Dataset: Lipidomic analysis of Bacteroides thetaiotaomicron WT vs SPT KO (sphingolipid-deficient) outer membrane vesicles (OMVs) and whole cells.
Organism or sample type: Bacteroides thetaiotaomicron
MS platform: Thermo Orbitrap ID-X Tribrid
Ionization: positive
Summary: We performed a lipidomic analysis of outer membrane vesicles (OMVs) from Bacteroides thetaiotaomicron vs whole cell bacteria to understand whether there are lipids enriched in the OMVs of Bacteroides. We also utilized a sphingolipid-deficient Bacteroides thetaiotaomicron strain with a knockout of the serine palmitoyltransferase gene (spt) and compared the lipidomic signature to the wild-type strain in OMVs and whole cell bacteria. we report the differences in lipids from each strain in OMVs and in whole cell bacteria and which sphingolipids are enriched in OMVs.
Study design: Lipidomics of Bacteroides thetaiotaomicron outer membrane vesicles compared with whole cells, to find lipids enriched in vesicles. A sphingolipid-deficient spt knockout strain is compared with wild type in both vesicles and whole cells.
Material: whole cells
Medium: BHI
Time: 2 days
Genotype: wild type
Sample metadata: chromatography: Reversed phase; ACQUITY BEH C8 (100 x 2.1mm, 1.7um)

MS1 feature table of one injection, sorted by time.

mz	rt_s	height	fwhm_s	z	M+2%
846.293	678	9.1e4	3	1	-
1248.931	679	2.2e5	9	-	-
658.955	680	1.2e5	8	1	-
635.430	680	1.3e5	8	1	-
811.679	680	7.4e4	5	1	-
806.724	680	7.4e4	4	1	-
1278.955	680	2.9e5	11	1	31
456.864	681	1.1e5	148	-	-
940.791	681	7.8e4	2	1	-
799.679	682	1.3e5	4	1	-
262.923	682	7.8e4	116	-	-
787.679	683	1.4e5	5	-	-
794.724	683	1.3e5	4	1	-
659.457	683	8.8e4	9	-	-
863.535	683	9.6e4	17	1	35
782.724	684	1.6e5	5	1	-
1261.899	684	1.4e5	10	1	-
788.682	684	9.2e4	6	-	-
457.272	685	1.9e5	97	-	-
859.606	685	1.4e5	72	-	-
1290.961	685	1.2e5	9	1	-
1278.923	685	9.6e4	8	1	-
1227.832	685	8.0e4	8	-	-
1209.861	686	3.1e5	9	1	30
1247.807	686	1.1e5	8	1	-
945.746	686	9.1e4	10	-	-
1284.874	687	8.6e4	10	-	-
1225.826	687	2.8e5	8	1	-
450.873	687	1.2e5	159	-	-
613.417	687	1.1e5	7	2	-
1239.927	688	1.4e5	11	1	-
871.716	688	9.7e4	2	-	-
627.948	688	3.7e5	10	2	-
875.668	688	1.3e5	3	1	20
825.695	688	1.3e5	5	1	-
870.713	688	9.5e4	3	-	-
820.739	689	1.2e5	4	1	-
646.922	689	1.5e5	9	2	-
642.438	689	1.0e5	10	-	-
1246.924	690	3.3e5	9	1	-
1262.947	690	1.9e5	9	-	-
360.865	690	1.1e5	165	-	-
1238.924	690	2.1e5	10	-	-
1254.889	690	1.8e5	12	1	30
813.695	690	1.4e5	4	1	-
808.739	691	1.3e5	4	1	-
642.939	691	8.0e4	8	2	-
785.623	691	1.2e5	2	1	-
1283.870	691	9.8e4	11	-	-
666.465	691	7.6e4	7	2	-
1245.921	692	4.2e5	10	-	-
1292.973	692	2.2e5	8	1	38
1263.950	692	1.5e5	8	-	-
823.579	692	1.5e5	3	1	-
456.317	692	1.2e5	156	-	-
1267.903	692	1.1e5	9	-	-
658.814	692	8.1e4	39	-	-
665.964	692	8.6e4	10	1	-
422.835	692	7.5e4	9	-	-
796.739	693	2.4e5	3	1	24
801.695	693	2.1e5	4	1	17
877.726	694	1.0e5	4	1	-
1242.957	694	9.9e4	9	1	-
666.812	694	8.7e4	50	-	-
789.689	695	1.0e5	3	1	-
1370.382	695	1.1e5	2	-	-
1274.983	696	8.6e4	9	1	-
846.755	696	7.7e4	5	1	-
834.755	696	8.6e4	5	1	-
839.710	697	1.1e5	5	1	-
1245.858	697	1.0e5	9	1	34
980.278	697	3.4e5	3	1	78
704.377	697	9.9e4	9	1	-
620.425	698	2.2e5	11	-	-
1261.823	698	1.9e5	11	1	31
639.900	698	1.2e5	11	-	-
1221.931	699	1.4e5	10	-	-
1239.841	699	5.4e5	10	1	31
903.742	699	1.4e5	3	1	-
649.401	699	9.7e4	9	2	-
759.365	699	7.5e4	11	-	-
1224.880	699	5.2e5	10	1	14
827.710	699	2.0e5	4	1	-
620.926	699	1.9e5	9	-	-
898.786	699	1.4e5	2	1	-
1275.920	699	9.9e4	10	-	-
1323.794	699	9.3e4	10	1	-
1220.928	700	4.6e5	10	-	-
822.755	700	1.8e5	4	1	-
639.398	701	1.7e5	11	1	-
1236.403	701	1.1e5	3	-	-
662.401	701	8.3e4	12	2	-
1399.313	701	8.2e4	23	-	-
810.755	701	2.1e5	4	1	20
654.933	701	1.6e5	10	-	-
1274.921	701	9.6e4	3	-	-
815.710	702	1.7e5	4	1	-
1352.857	702	8.7e4	12	-	-
1276.962	702	7.4e4	12	1	-
1252.939	702	5.8e5	12	-	-
